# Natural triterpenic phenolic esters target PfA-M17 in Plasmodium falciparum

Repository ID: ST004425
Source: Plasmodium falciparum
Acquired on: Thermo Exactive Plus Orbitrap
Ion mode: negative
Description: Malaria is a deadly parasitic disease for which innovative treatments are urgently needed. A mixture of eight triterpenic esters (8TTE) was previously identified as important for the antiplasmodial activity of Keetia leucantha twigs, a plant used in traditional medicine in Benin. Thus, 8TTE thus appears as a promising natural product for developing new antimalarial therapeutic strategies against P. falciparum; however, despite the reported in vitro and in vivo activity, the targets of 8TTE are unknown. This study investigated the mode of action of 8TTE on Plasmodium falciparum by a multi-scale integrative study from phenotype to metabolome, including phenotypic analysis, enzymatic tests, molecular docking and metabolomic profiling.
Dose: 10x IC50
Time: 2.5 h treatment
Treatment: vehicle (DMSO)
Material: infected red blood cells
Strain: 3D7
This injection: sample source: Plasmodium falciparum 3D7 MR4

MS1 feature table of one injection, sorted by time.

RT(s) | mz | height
1179 | 477.332 | 8.4e5
1179 | 350.280 | 6.7e5
1179 | 276.196 | 5.5e5
1179 | 387.249 | 5.2e5
1180 | 575.404 | 1.8e6
1180 | 473.216 | 1.3e6
1180 | 567.472 | 4.9e5
1180 | 667.488 | 4.7e5
1180 | 338.233 | 1.6e6
1180 | 704.556 | 1.3e6
1180 | 692.556 | 1.2e6
1180 | 542.477 | 5.2e5
1181 | 607.504 | 4.7e6
1181 | 595.504 | 3.4e6
1181 | 626.545 | 2.4e6
1181 | 331.230 | 1.0e6
1181 | 408.308 | 7.0e5
1181 | 398.272 | 6.9e5
1181 | 438.284 | 6.5e5
1181 | 640.524 | 5.2e5
1181 | 635.534 | 4.5e5
1182 | 510.226 | 2.6e6
1182 | 597.519 | 2.5e6
1182 | 373.225 | 1.3e6
1182 | 290.175 | 1.2e6
1182 | 611.535 | 1.1e6
1182 | 636.529 | 1.1e6
1182 | 625.513 | 8.6e5
1182 | 664.561 | 8.6e5
1182 | 680.592 | 8.1e5
1182 | 662.582 | 7.2e5
1182 | 696.587 | 6.8e5
1182 | 485.431 | 5.8e5
1182 | 576.509 | 5.7e5
1182 | 375.222 | 5.0e5
1182 | 432.329 | 2.5e6
1182 | 431.333 | 1.3e6
1182 | 593.524 | 1.1e6
1182 | 555.472 | 1.0e6
1182 | 386.326 | 8.8e5
1182 | 585.519 | 8.4e5
1182 | 579.472 | 5.1e5
1182 | 675.599 | 4.7e5
1182 | 638.546 | 4.4e5
1182 | 677.545 | 4.4e5
1183 | 357.311 | 1.2e6
1183 | 402.338 | 9.7e5
1183 | 329.207 | 7.0e5
1183 | 573.483 | 6.3e5
1183 | 553.457 | 5.9e5
1183 | 649.550 | 5.7e5
1183 | 287.205 | 4.7e5
1183 | 694.572 | 4.5e5
1183 | 636.566 | 4.4e5
1183 | 627.529 | 2.3e6
1183 | 439.352 | 1.9e6
1183 | 362.281 | 1.8e6
1183 | 403.272 | 1.8e6
1183 | 640.561 | 1.4e6
1183 | 389.316 | 1.2e6
1183 | 304.167 | 1.1e6
1183 | 336.193 | 1.1e6
1183 | 577.493 | 7.3e5
1183 | 345.230 | 6.9e5
1183 | 678.577 | 5.1e5
1183 | 357.246 | 4.6e5
1183 | 676.488 | 4.4e5
1184 | 349.225 | 3.8e6
1184 | 373.269 | 2.9e6
1184 | 339.228 | 2.3e6
1184 | 328.248 | 1.6e6
1184 | 285.217 | 1.4e6
1184 | 421.269 | 1.4e6
1184 | 351.222 | 1.2e6
1184 | 321.194 | 7.7e5
1184 | 343.223 | 6.5e5
1184 | 265.180 | 5.0e5
1184 | 610.550 | 4.5e5
1184 | 311.233 | 2.4e6
1184 | 480.343 | 1.1e6
1184 | 375.249 | 9.2e5
1184 | 581.524 | 5.8e5
1184 | 396.237 | 4.8e5
1184 | 351.204 | 4.6e5
1185 | 314.233 | 2.0e6
1185 | 313.212 | 1.8e6
1185 | 290.188 | 6.5e5
1185 | 608.535 | 2.0e6
1185 | 342.263 | 1.2e6
1185 | 663.504 | 5.8e5
1185 | 346.258 | 5.2e5
1185 | 426.321 | 5.2e5
1186 | 250.180 | 6.9e5
1186 | 319.215 | 6.9e5
1186 | 337.212 | 6.0e5
1187 | 317.199 | 4.0e6
1187 | 411.358 | 2.7e6
1187 | 371.254 | 2.4e6
1187 | 373.233 | 1.4e6
1187 | 447.334 | 6.3e5
1187 | 440.336 | 5.6e5
1187 | 338.269 | 5.1e5
1187 | 369.274 | 4.1e6
1187 | 327.228 | 1.2e6
1187 | 401.256 | 1.2e6
1187 | 365.279 | 1.2e6
1187 | 508.374 | 8.4e5
1187 | 351.236 | 6.9e5
1188 | 324.253 | 7.8e5
1189 | 279.243 | 7.4e5
1189 | 337.249 | 4.2e6
1189 | 265.191 | 3.5e6
1189 | 409.306 | 3.4e6
1189 | 313.249 | 2.6e6
1189 | 345.238 | 2.6e6
1189 | 512.405 | 1.7e6
1189 | 451.353 | 6.6e5
1190 | 341.196 | 2.8e6
1190 | 256.227 | 2.3e6
1190 | 365.243 | 2.3e6
1190 | 306.183 | 1.4e6
1190 | 292.204 | 1.1e6
1190 | 424.342 | 7.5e5
1190 | 341.280 | 6.5e5
1190 | 421.246 | 5.3e5
1190 | 596.462 | 4.8e5
1190 | 308.180 | 4.5e5
1190 | 401.337 | 3.8e6
1190 | 283.190 | 1.8e6
1190 | 525.389 | 1.7e6
1190 | 557.488 | 7.3e5
1190 | 407.267 | 6.4e5
1190 | 556.431 | 5.3e5
1190 | 377.256 | 4.8e5
1191 | 515.405 | 3.4e6
1191 | 501.389 | 3.4e6
1191 | 487.410 | 2.9e6
1191 | 405.251 | 2.2e6
1191 | 422.290 | 1.3e6
1191 | 539.405 | 9.7e5
1191 | 568.431 | 9.4e5
1191 | 561.389 | 8.1e5
1191 | 514.420 | 5.8e5
1191 | 586.478 | 5.5e5
1191 | 572.499 | 5.4e5
1191 | 516.400 | 4.8e5
1191 | 410.301 | 4.6e5
1191 | 528.400 | 4.6e5
1191 | 544.431 | 4.6e5
1191 | 554.415 | 4.5e5
1192 | 513.389 | 4.1e6
1192 | 503.405 | 3.9e6
1192 | 336.200 | 3.8e6
1192 | 397.305 | 3.3e6
1192 | 335.203 | 2.0e6
1192 | 291.196 | 1.9e6
1192 | 600.457 | 1.6e6
1192 | 584.462 | 1.3e6
1192 | 459.343 | 1.2e6
1192 | 511.373 | 9.3e5
1192 | 598.442 | 9.1e5
1192 | 530.415 | 7.8e5
1192 | 499.374 | 7.5e5
1192 | 389.301 | 7.5e5
1192 | 477.353 | 7.3e5
1192 | 497.394 | 5.9e5
1192 | 527.368 | 5.5e5
1192 | 568.467 | 4.9e5
1192 | 454.372 | 4.9e5
1192 | 570.447 | 4.8e5
1192 | 495.379 | 4.5e5
1192 | 567.436 | 1.7e6
1192 | 308.222 | 1.4e6
1192 | 526.421 | 1.2e6
1192 | 370.278 | 9.2e5
1192 | 325.201 | 8.6e5
1193 | 295.238 | 1.5e6
1193 | 369.311 | 1.1e6
1193 | 529.384 | 6.5e5
1193 | 598.478 | 5.2e5
1193 | 582.447 | 3.0e6
1193 | 617.451 | 2.3e6
1193 | 379.259 | 1.2e6
1193 | 494.395 | 6.7e5
1194 | 383.327 | 1.3e6
1194 | 388.269 | 1.3e6
1194 | 372.230 | 8.0e5
1194 | 481.363 | 5.2e5
1194 | 565.467 | 5.1e5
1194 | 564.436 | 4.8e5
1194 | 583.431 | 1.2e6
1194 | 619.467 | 1.2e6
1194 | 652.489 | 9.8e5
1194 | 650.473 | 8.7e5
1194 | 321.217 | 7.4e5
1194 | 553.421 | 7.2e5
1194 | 535.410 | 6.8e5
1194 | 250.152 | 5.9e5
1194 | 638.509 | 5.1e5
1194 | 555.436 | 4.7e5
